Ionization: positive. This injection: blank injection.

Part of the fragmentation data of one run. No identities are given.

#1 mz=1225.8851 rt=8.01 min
57.0705 3
67.0545 4
71.0730 4
71.0857 4
81.0700 4
85.1011 3
86.0965 88
87.0999 3
93.0700 3
95.0857 5
97.1019 3
124.9991 4
146.9817 99
184.0734 100
185.0758 4
394.9965 3
655.9216 3
913.4328 4

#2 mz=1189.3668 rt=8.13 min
86.0965 38
95.0857 4
125.0000 3
146.9817 57
184.0734 100
185.0773 3

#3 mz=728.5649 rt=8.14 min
86.0964 21
95.0857 4
126.0547 4
138.0547 4
144.0656 4
146.9814 8
184.0733 100
204.0868 4
264.2684 12
337.2742 12

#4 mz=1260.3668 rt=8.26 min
67.0544 4
71.0734 3
81.0701 4
83.0858 3
86.0965 58
95.0855 4
146.9818 100
184.0730 16
246.1989 4
645.4868 3
673.5129 3

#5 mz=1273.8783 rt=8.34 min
57.0703 4
71.0732 4
71.0856 4
86.0965 63
95.0854 4
146.9817 100
184.0732 12
198.0886 4
673.5154 5
987.5016 4
1015.4744 3

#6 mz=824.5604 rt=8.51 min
86.0965 24
124.9996 6
146.9818 14
162.9558 4
184.0733 100
185.0766 7

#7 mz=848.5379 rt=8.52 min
86.0965 26
124.9998 6
146.9817 30
184.0733 100
185.0763 5

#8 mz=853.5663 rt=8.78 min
60.0811 4
81.0701 4
85.1011 3
86.0965 40
146.9815 39
184.0731 100
305.9783 4
575.5025 3

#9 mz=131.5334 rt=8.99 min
78.9989 3
86.0965 5
87.0041 5
88.0043 100
89.0019 19
97.0095 69
98.0072 13
106.0148 4
111.0202 4
115.9640 24
116.9721 5
117.9594 4

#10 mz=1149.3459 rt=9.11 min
86.0965 19
124.9999 3
146.9818 15
184.0733 100
185.0765 7

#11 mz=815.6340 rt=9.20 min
86.0965 11
124.9997 5
184.0733 100
185.0769 11

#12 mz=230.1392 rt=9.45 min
116.9497 4
118.9495 33
119.9572 7
120.9651 21
121.9727 68
136.9597 17
143.9806 8
144.9885 7
147.9518 6
148.0867 30
165.9624 96
183.9726 7
184.8884 6
188.9797 4
189.1124 5
230.1402 100
